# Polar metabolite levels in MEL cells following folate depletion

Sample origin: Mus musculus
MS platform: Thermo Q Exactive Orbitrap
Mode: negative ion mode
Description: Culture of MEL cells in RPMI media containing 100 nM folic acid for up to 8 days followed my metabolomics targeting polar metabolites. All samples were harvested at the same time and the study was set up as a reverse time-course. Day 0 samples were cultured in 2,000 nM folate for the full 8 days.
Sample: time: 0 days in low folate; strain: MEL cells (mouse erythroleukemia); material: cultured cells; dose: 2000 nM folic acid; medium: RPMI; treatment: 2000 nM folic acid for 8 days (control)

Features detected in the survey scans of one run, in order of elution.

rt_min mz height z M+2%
5.99 146.025 4.5e4 - -
5.99 182.932 4.2e4 - -
5.99 152.072 2.9e4 - -
6.01 130.093 1.3e5 - -
6.01 232.047 1.2e5 - -
6.01 217.036 9.5e4 - -
6.01 126.020 7.8e4 - -
6.01 130.096 3.9e4 - -
6.04 185.119 3.5e4 - -
6.04 275.003 3.2e4 - -
6.06 72.993 2.6e5 - -
6.06 267.074 1.1e5 - -
6.06 156.031 8.3e4 - -
6.06 112.004 6.5e4 - -
6.06 125.036 4.7e4 - -
6.06 130.039 3.7e4 - -
6.09 89.027 4.1e5 - -
6.09 130.051 7.1e4 - -
6.11 91.029 4.4e5 - -
6.16 217.017 2.0e5 - -
6.16 133.032 1.2e5 - -
6.16 156.005 4.9e4 - -
6.16 99.020 4.2e4 - -
6.18 200.021 2.8e5 - -
6.18 199.013 2.6e5 - -
6.18 210.983 1.5e5 - -
6.18 155.023 7.5e4 - -
6.18 154.999 6.4e4 - -
6.18 89.033 5.8e4 - -
6.21 213.002 1.9e5 - -
6.21 352.090 1.3e5 - -
6.21 127.999 1.1e5 - -
6.21 390.982 6.9e4 - -
6.21 429.153 6.8e4 - -
6.21 372.027 4.9e4 - -
6.21 136.992 4.7e4 - -
6.21 91.745 4.2e4 - -
6.21 203.037 3.5e4 - -
6.23 129.024 1.6e5 - -
6.23 192.002 5.7e4 - -
6.25 144.002 1.5e5 - -
6.25 89.047 1.5e5 - -
6.25 256.992 1.3e5 - -
6.25 275.059 1.1e5 - -
6.25 229.001 9.4e4 - -
6.25 405.030 6.5e4 - -
6.25 389.054 5.1e4 - -
6.25 179.057 4.7e4 - -
6.25 263.016 4.5e4 - -
6.25 187.128 4.4e4 - -
6.28 83.014 4.6e5 - -
6.28 369.009 2.4e5 - -
6.28 390.050 1.8e5 - -
6.28 152.981 1.5e5 - -
6.28 133.015 1.3e5 - -
6.28 175.014 1.2e5 - -
6.28 103.004 9.1e4 - -
6.28 287.022 8.5e4 - -
6.28 377.055 7.3e4 - -
6.28 114.981 5.6e4 - -
6.28 182.989 5.3e4 - -
6.28 128.981 5.2e4 - -
6.28 129.059 5.0e4 - -
6.28 137.004 4.9e4 - -
6.28 386.036 4.7e4 - -
6.30 194.992 5.2e5 1 -
6.30 114.937 1.7e5 - -
6.30 172.026 1.5e5 - -
6.30 306.052 1.4e5 - -
6.30 114.025 1.4e5 - -
6.30 88.997 1.3e5 - -
6.30 127.004 1.2e5 - -
6.30 125.901 1.0e5 - -
6.30 290.946 8.7e4 - -
6.30 152.036 7.8e4 - -
6.30 517.213 7.0e4 - -
6.30 313.005 6.6e4 - -
6.30 156.999 6.3e4 - -
6.30 363.039 5.9e4 - -
6.30 89.014 5.6e4 - -
6.30 164.029 4.7e4 - -
6.30 163.062 4.1e4 - -
6.33 307.049 4.9e5 - -
6.33 384.052 4.1e5 - -
6.33 288.054 3.4e5 1 -
6.33 401.059 3.4e5 - -
6.33 118.015 1.6e5 - -
6.33 367.016 1.5e5 - -
6.33 89.003 1.3e5 - -
6.33 261.043 1.2e5 - -
6.33 116.983 1.1e5 - -
6.33 187.033 1.1e5 - -
6.33 151.002 1.1e5 - -
6.33 166.997 1.0e5 - -
6.33 233.047 1.0e5 - -
6.33 162.041 9.5e4 - -
6.33 392.049 9.3e4 - -
6.33 251.018 6.9e4 - -
6.33 325.042 5.7e4 - -
6.33 408.048 5.7e4 - -
6.33 352.214 4.6e4 - -
6.33 147.067 3.9e4 - -
6.35 148.034 2.9e5 - -
6.35 88.988 2.8e5 - -
6.35 321.047 2.6e5 - -
6.35 373.023 1.7e5 - -
6.35 216.016 1.0e5 - -
6.35 379.017 1.0e5 - -
6.35 481.066 9.5e4 - -
6.35 353.037 9.5e4 - -
6.35 287.006 9.4e4 - -
6.35 308.987 9.0e4 - -
6.35 141.020 8.6e4 - -
6.35 271.027 8.2e4 - -
6.35 463.055 8.1e4 - -
6.35 316.049 7.8e4 - -
6.35 457.177 7.5e4 - -
6.35 188.050 6.5e4 - -
6.35 325.019 6.4e4 - -
6.35 327.058 5.9e4 - -
6.35 113.996 5.6e4 - -
6.35 100.041 5.5e4 - -
6.35 366.020 4.0e4 - -
6.35 144.982 3.7e4 - -
6.37 263.041 5.2e5 - -
6.37 83.014 5.1e5 - -
6.37 281.016 2.2e5 - -
6.37 226.013 2.0e5 - -
6.37 355.053 1.9e5 - -
6.37 382.064 1.8e5 - -
6.37 146.018 1.1e5 - -
6.37 154.015 1.1e5 - -
6.37 156.054 1.1e5 - -
6.37 124.988 1.0e5 - -
6.37 485.205 6.0e4 - -
6.37 389.019 5.9e4 - -
6.37 487.022 5.4e4 - -
6.37 219.015 3.6e4 - -
6.40 390.038 3.6e5 - -
6.40 214.120 3.1e5 - -
6.40 385.027 2.5e5 - -
6.40 387.020 1.6e5 - -
6.40 280.068 1.5e5 - -
6.40 113.992 1.4e5 - -
6.40 384.031 7.7e4 - -
6.40 153.055 7.7e4 - -
6.40 384.098 7.3e4 - -
6.40 128.971 7.3e4 - -
6.40 211.023 7.2e4 - -
6.40 190.032 6.6e4 - -
6.40 408.061 5.6e4 - -
6.40 129.030 4.8e4 - -
6.42 385.053 1.5e5 - -
6.42 229.997 1.4e5 - -
6.42 218.031 1.2e5 - -
6.42 503.197 8.3e4 - -
6.42 149.035 7.4e4 - -
6.42 144.007 6.8e4 - -
6.42 469.012 6.0e4 - -
6.42 402.062 5.8e4 - -
6.45 115.021 4.2e5 - -
6.45 281.052 3.4e5 - -
6.45 409.044 2.1e5 - -
6.45 192.999 1.9e5 - -
6.45 287.058 9.8e4 - -
6.45 156.002 8.9e4 - -
6.45 212.018 8.8e4 - -
6.45 211.009 8.6e4 - -
6.45 264.045 7.7e4 - -
6.45 306.065 7.2e4 - -
6.45 192.040 7.1e4 - -
6.45 146.025 4.6e4 - -
6.45 137.025 3.7e4 - -
6.47 191.010 9.3e4 - -
6.47 103.023 5.9e4 - -
6.47 251.042 5.9e4 - -
6.47 185.155 3.6e4 - -
6.49 255.013 2.1e5 - -
6.49 250.057 1.4e5 - -
6.49 89.029 1.2e5 - -
6.49 113.036 7.2e4 - -
6.49 135.045 7.2e4 - -
6.49 89.031 6.0e4 - -
6.49 121.032 5.4e4 - -
6.49 451.012 4.8e4 - -
6.49 162.013 4.1e4 - -
6.49 102.028 3.5e4 - -
6.52 135.030 4.7e5 - -
6.52 89.022 2.8e5 - -
6.52 181.013 1.5e5 - -
6.52 191.030 8.2e4 - -
6.52 89.034 6.2e4 - -
6.52 113.000 4.9e4 - -
6.52 187.111 4.0e4 - -
6.52 190.933 3.3e4 - -
6.54 270.977 7.8e4 - -
6.54 149.048 7.2e4 - -
6.54 124.041 5.3e4 - -
6.54 198.022 4.9e4 - -
6.54 112.041 4.9e4 - -
6.54 459.328 4.4e4 - -
6.57 89.053 1.2e5 - -
6.57 396.350 6.3e4 - -
6.57 157.051 4.4e4 - -
6.57 491.780 4.1e4 - -
6.57 211.098 4.0e4 - -
6.59 125.901 1.5e5 - -
6.59 134.047 7.1e4 - -
6.59 130.999 6.7e4 - -
6.59 280.104 4.4e4 - -
6.59 89.032 3.8e4 - -
6.59 216.020 3.1e4 - -
6.59 94.993 3.1e4 - -
6.59 340.205 2.9e4 - -
6.61 228.010 7.4e4 - -
6.61 429.153 4.6e4 - -
6.61 155.023 4.2e4 - -
6.61 363.022 4.0e4 - -
6.61 150.002 3.9e4 - -
6.61 249.150 3.3e4 - -
6.61 107.934 3.1e4 - -
6.61 170.083 2.6e4 - -
6.64 187.034 8.9e4 - -
6.64 325.042 5.5e4 - -
6.64 388.023 3.4e4 - -
6.64 297.244 3.2e4 - -
6.64 80.012 2.4e4 - -
6.66 385.004 4.7e4 - -
6.66 270.947 3.5e4 - -
6.66 113.025 2.9e4 - -
6.69 222.099 1.9e5 - -
6.71 137.025 3.6e4 - -
6.71 205.160 3.6e4 - -
6.71 354.962 3.1e4 - -
6.71 236.106 3.1e4 - -
6.71 250.145 2.7e4 - -
6.71 207.013 2.4e4 - -
6.74 100.012 8.1e4 - -
6.74 234.984 6.6e4 - -
6.74 282.253 4.0e4 - -
6.74 325.167 3.4e4 - -
6.74 199.023 3.1e4 - -
6.76 171.028 6.0e4 - -
6.76 123.057 3.3e4 - -
6.78 279.233 3.9e4 - -
6.78 72.970 3.6e4 - -
6.81 138.056 3.1e4 - -
6.81 85.004 3.0e4 - -
6.81 99.020 2.9e4 - -
6.83 147.067 3.6e4 - -
6.83 191.108 3.6e4 - -
6.83 144.067 3.3e4 - -
6.83 127.040 3.1e4 - -
6.83 239.129 3.0e4 - -
6.83 271.106 2.4e4 - -
6.86 158.127 3.6e4 - -
6.86 136.863 2.4e4 - -
6.88 150.042 2.3e5 - -
6.88 240.970 4.6e4 - -
6.88 134.048 4.5e4 - -
6.88 135.046 3.8e4 - -
6.88 250.040 3.4e4 - -
6.88 109.030 2.8e4 - -
6.88 383.035 2.7e4 - -
6.88 281.151 2.6e4 - -
6.88 127.015 2.5e4 - -
6.88 261.006 2.4e4 - -
6.91 243.063 8.2e4 - -
6.91 117.005 6.7e4 - -
6.91 122.025 6.6e4 - -
6.91 283.079 5.1e4 - -
6.91 233.043 4.2e4 - -
6.91 185.082 4.1e4 - -
6.91 106.041 3.9e4 - -
6.91 273.023 3.5e4 - -
6.91 143.992 3.1e4 - -
6.91 316.988 2.9e4 - -
6.91 83.025 2.5e4 - -
6.91 128.972 2.4e4 - -
6.93 132.057 9.1e4 - -
6.93 254.029 7.0e4 - -
6.93 114.981 6.6e4 - -
6.93 183.987 4.8e4 - -
6.93 109.041 4.7e4 - -
6.93 204.971 4.0e4 - -
6.93 310.971 2.9e4 - -
6.93 131.035 2.5e4 - -
6.95 275.998 3.4e4 - -
6.98 417.573 5.6e4 - -
6.98 191.010 4.3e4 - -
6.98 134.047 3.9e4 - -
6.98 118.919 3.5e4 - -
6.98 171.030 3.2e4 - -
6.98 145.087 2.4e4 - -
7.00 99.007 3.8e5 - -
7.00 129.015 6.1e4 - -
7.00 175.996 4.2e4 - -
7.00 145.051 3.7e4 - -
7.00 136.975 3.2e4 - -
7.00 258.922 2.5e4 - -
7.04 129.039 2.1e5 - -
7.04 159.015 1.0e5 - -
7.04 182.989 7.4e4 - -
7.04 231.979 5.4e4 - -
7.04 185.119 3.7e4 - -
7.04 330.999 3.7e4 - -
7.04 640.283 3.4e4 - -
7.04 280.958 2.9e4 - -
7.08 292.032 4.4e5 1 -
7.08 100.004 4.3e5 - -
7.08 217.084 3.4e5 1 -
7.08 201.026 3.3e5 1 14
7.08 72.993 2.8e5 - -
7.08 156.991 1.5e5 - -
7.08 132.868 9.5e4 - -
7.08 263.016 7.0e4 - -
7.08 272.039 6.2e4 - -
7.08 201.114 6.0e4 - -
7.08 134.865 5.7e4 - -
7.08 234.976 4.0e4 - -
7.08 485.205 2.9e4 - -
7.12 122.086 4.6e5 - -
7.12 279.063 2.9e5 - -
7.12 134.049 1.0e5 - -
7.12 227.093 5.1e4 - -
7.12 296.074 5.0e4 - -
7.12 221.025 4.6e4 - -
7.12 140.036 2.9e4 - -
7.12 337.043 2.6e4 - -
7.16 150.018 3.7e5 - -
7.16 187.073 3.5e5 - -
7.16 319.079 2.4e5 - -
7.16 213.013 1.3e5 - -
7.16 147.947 1.1e5 - -
7.16 207.052 1.0e5 - -
7.16 203.104 9.2e4 - -
7.16 210.039 8.9e4 - -
7.16 214.833 6.9e4 - -
7.16 103.957 6.0e4 - -
7.16 149.945 5.3e4 - -
7.16 253.882 2.3e4 - -
7.20 309.074 4.9e5 - -
7.20 253.032 4.8e5 - -
7.20 111.020 4.1e5 - -
7.20 116.036 3.6e5 - -
7.20 137.036 2.9e5 - -
7.20 347.038 2.9e5 - -
7.20 171.067 2.1e5 - -
7.20 146.966 1.7e5 - -
7.20 247.047 1.5e5 - -
7.20 189.041 1.5e5 - -
7.20 259.130 1.4e5 - -
7.20 202.012 1.3e5 - -
7.20 187.025 1.3e5 - -
7.20 384.062 1.2e5 - -
7.20 176.003 1.1e5 - -
7.20 233.079 9.3e4 - -
7.20 219.015 8.9e4 - -
7.20 104.036 8.4e4 - -
7.20 349.043 8.1e4 - -
7.20 367.053 8.0e4 - -
7.20 168.028 7.5e4 - -
7.20 103.040 7.3e4 - -
7.20 126.020 7.1e4 - -
7.20 221.083 4.8e4 - -
7.20 102.028 3.1e4 - -
7.20 300.018 2.8e4 - -
7.23 75.009 4.9e5 - -
7.23 270.102 2.8e5 - -
7.23 136.041 2.4e5 - -
7.23 201.005 1.0e5 - -
7.23 121.082 9.2e4 - -
7.23 272.027 8.5e4 - -
7.23 129.024 8.4e4 - -
7.23 275.998 7.8e4 - -
7.23 157.015 7.4e4 - -
7.23 271.043 6.5e4 - -
7.23 183.987 5.6e4 - -
7.23 131.035 5.1e4 - -
7.23 137.004 5.0e4 - -
7.23 143.047 4.6e4 - -
7.23 164.979 4.6e4 - -
7.23 156.067 4.2e4 - -
7.23 144.067 3.1e4 - -
7.27 349.054 4.6e5 1 -
7.27 113.036 3.5e5 - -
7.27 114.937 2.5e5 - -
7.27 125.900 1.9e5 - -
7.27 280.069 1.4e5 - -
7.27 116.935 1.2e5 - -
7.27 130.932 9.0e4 - -
7.27 212.835 8.7e4 - -
7.27 159.030 6.7e4 - -
7.27 387.020 6.4e4 - -
7.27 248.974 6.3e4 - -
7.27 131.072 5.5e4 - -
7.27 125.036 3.3e4 - -
7.27 220.083 3.3e4 - -
7.27 275.003 2.9e4 - -
7.27 236.106 2.8e4 - -
